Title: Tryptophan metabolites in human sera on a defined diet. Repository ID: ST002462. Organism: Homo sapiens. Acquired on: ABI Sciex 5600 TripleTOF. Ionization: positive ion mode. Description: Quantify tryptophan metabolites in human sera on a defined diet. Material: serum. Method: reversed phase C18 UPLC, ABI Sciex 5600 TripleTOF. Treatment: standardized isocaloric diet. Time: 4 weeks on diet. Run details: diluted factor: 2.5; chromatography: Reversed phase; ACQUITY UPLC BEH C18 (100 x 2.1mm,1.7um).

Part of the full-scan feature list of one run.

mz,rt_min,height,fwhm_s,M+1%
153.105,18.63,3.2e1,18,-
487.419,18.67,1.2e2,12,-
489.410,18.67,1.1e2,9,-
495.462,18.67,1.1e2,23,-
405.420,18.67,1.0e2,11,-
445.420,18.67,6.0e1,18,-
292.303,18.67,4.2e1,9,-
477.493,18.71,1.2e2,14,-
369.339,18.71,1.1e2,14,-
221.174,18.71,4.5e1,34,-
93.182,18.71,4.0e1,9,-
291.301,18.75,7.6e1,18,-
251.226,18.75,6.6e1,9,-
367.416,18.78,1.2e2,39,-
55.013,18.78,1.0e2,28,-
279.262,18.78,1.0e2,69,-
171.116,18.78,4.7e1,18,-
125.118,18.78,4.3e1,23,-
303.249,18.82,1.2e2,23,-
370.353,18.82,1.1e2,14,-
349.220,18.82,9.5e1,28,-
436.392,18.82,9.1e1,21,-
236.191,18.82,9.1e1,37,-
342.233,18.82,8.2e1,16,-
256.254,18.82,8.2e1,9,-
355.325,18.82,8.0e1,21,-
245.254,18.82,7.7e1,18,-
313.183,18.82,7.5e1,23,-
406.383,18.82,6.5e1,25,-
284.324,18.82,5.6e1,18,-
384.367,18.86,1.9e2,25,-
136.124,18.86,1.3e2,57,-
123.109,18.86,1.0e2,18,-
188.072,18.86,8.1e1,37,-
167.050,18.86,4.6e1,32,-
52.008,18.86,3.2e1,34,-
399.815,18.90,7.3e2,25,67
371.357,18.90,5.6e2,18,15
398.386,18.90,4.7e2,18,13
385.376,18.90,3.9e2,16,48
410.807,18.90,3.8e2,14,68
357.844,18.90,3.2e2,11,47
411.816,18.90,3.2e2,28,36
319.229,18.90,3.2e2,14,-
409.800,18.90,2.7e2,21,47
149.037,18.90,2.5e2,78,-
419.362,18.90,2.4e2,18,-
367.348,18.90,2.2e2,16,-
441.347,18.90,2.0e2,16,-
397.378,18.90,2.0e2,21,51
390.817,18.90,2.0e2,18,-
430.431,18.90,1.9e2,23,-
384.870,18.90,1.9e2,18,-
415.321,18.90,1.7e2,9,-
356.333,18.90,1.7e2,25,-
487.413,18.90,1.6e2,14,-
261.173,18.90,1.6e2,30,-
371.399,18.90,1.6e2,32,-
393.340,18.90,1.5e2,18,-
465.395,18.90,1.3e2,14,-
401.810,18.90,1.3e2,16,55
423.348,18.90,1.3e2,11,-
405.334,18.90,1.2e2,11,-
404.834,18.90,1.2e2,14,-
401.303,18.90,1.2e2,21,-
449.412,18.90,1.1e2,11,-
341.131,18.90,1.1e2,14,-
426.331,18.90,1.0e2,21,-
363.317,18.90,1.0e2,21,-
496.395,18.90,9.6e1,18,-
473.411,18.90,9.4e1,23,-
339.330,18.90,8.0e1,23,-
328.354,18.90,7.8e1,11,-
477.445,18.90,7.3e1,23,-
426.365,18.90,6.9e1,18,-
123.091,18.90,5.9e1,11,-
275.193,18.90,5.5e1,25,-
355.112,18.90,4.5e1,11,-
327.114,18.90,4.3e1,14,-
226.238,18.90,2.9e1,14,-
412.824,18.94,4.3e2,28,33
424.825,18.94,2.2e2,30,59
205.106,18.94,7.8e1,83,-
381.293,18.94,6.6e1,41,-
383.338,18.94,6.2e1,32,-
425.832,18.94,5.9e1,28,-
199.114,18.94,5.6e1,41,-
245.250,18.94,5.2e1,18,-
251.153,18.94,4.9e1,23,-
88.118,18.94,2.9e1,23,-
357.342,18.98,3.2e2,32,-
385.798,18.98,2.8e2,28,48
429.422,18.98,2.0e2,32,43
305.190,18.98,1.5e2,60,-
262.279,18.98,1.4e2,28,-
339.219,18.98,8.3e1,28,-
476.361,18.98,6.9e1,16,-
379.286,19.01,1.2e2,21,-
423.817,19.01,7.3e1,28,-
241.277,19.01,4.9e1,57,-
431.435,19.05,3.0e2,21,30
385.331,19.05,9.2e1,14,-
393.256,19.05,8.8e1,18,-
296.326,19.09,6.3e2,11,22
244.215,19.09,5.7e2,9,-
173.148,19.09,5.0e2,9,16
211.190,19.09,4.8e2,9,-
191.161,19.09,4.0e2,11,-
250.204,19.09,3.9e2,11,-
208.191,19.09,3.8e2,11,-
193.177,19.09,3.6e2,9,-
221.197,19.09,3.1e2,11,-
198.205,19.09,3.0e2,14,-
175.165,19.09,2.7e2,9,-
266.201,19.09,2.6e2,9,19
308.328,19.09,2.5e2,16,-
406.339,19.09,2.1e2,16,-
163.164,19.09,1.8e2,9,-
424.329,19.09,1.2e2,14,-
350.334,19.09,1.1e2,23,-
181.175,19.09,1.1e2,11,-
362.309,19.09,9.4e1,21,-
95.093,19.09,9.3e1,23,-
147.129,19.09,8.8e1,14,-
81.075,19.09,8.7e1,14,-
219.196,19.09,7.5e1,97,-
149.145,19.09,6.9e1,14,-
170.169,19.09,6.6e1,16,-
403.825,19.09,6.3e1,21,-
111.090,19.09,5.3e1,16,-
315.208,19.09,5.1e1,32,-
121.112,19.09,4.6e1,16,-
97.072,19.09,4.1e1,18,-
126.972,19.17,9.4e1,21,-
99.976,19.17,5.4e1,44,-
97.961,19.17,4.9e1,37,-
357.843,19.21,3.8e2,9,-
337.202,19.21,2.4e2,11,-
220.135,19.21,1.9e2,11,-
173.094,19.21,1.5e2,11,-
167.085,19.21,1.5e2,14,-
133.111,19.21,9.9e1,11,-
165.106,19.21,7.4e1,14,-
144.010,19.21,6.9e1,37,-
145.048,19.24,7.0e1,28,-
130.097,19.24,3.0e1,18,-
81.058,19.24,2.6e1,23,-
171.117,19.32,4.0e1,21,-
62.986,19.32,2.5e1,32,-
138.992,19.32,2.4e1,18,-
126.067,19.36,3.6e1,7,-
68.003,19.47,1.5e1,18,-
72.085,19.47,1.5e1,18,-
88.081,19.47,1.3e1,14,-
125.975,19.55,2.9e1,28,-
88.020,19.55,2.9e1,41,-
70.069,19.55,2.2e1,32,-
101.067,19.55,1.5e1,18,-
239.115,19.59,1.2e2,16,-
261.158,19.59,1.0e2,14,-
172.993,19.59,8.2e1,18,-
137.975,19.59,7.7e1,16,-
391.332,19.59,7.4e1,14,-
95.961,19.59,3.4e1,23,-
122.091,19.59,2.7e1,23,-
86.102,19.59,2.6e1,21,-
140.986,19.63,1.7e1,18,-
88.119,19.63,1.5e1,23,-
119.095,19.70,2.9e1,32,-
85.001,19.70,2.8e1,32,-
116.985,19.74,2.5e2,18,-
194.136,19.74,1.7e2,23,-
130.019,19.74,1.5e2,21,-
193.141,19.74,1.2e2,14,-
140.082,19.74,1.2e2,11,-
102.961,19.74,1.0e2,14,-
184.976,19.74,9.1e1,14,-
83.056,19.74,7.4e1,9,-
88.989,19.74,5.4e1,14,-
80.999,19.74,2.6e1,14,-
69.939,19.78,1.9e1,18,-
70.946,19.78,1.5e1,21,-
371.140,19.82,1.3e2,9,-
220.203,19.82,1.1e2,14,-
127.084,19.82,5.1e1,14,-
95.980,19.82,3.8e1,14,-
105.943,19.82,2.5e1,18,-
160.980,19.90,1.6e2,14,-
230.917,19.90,1.2e2,14,-
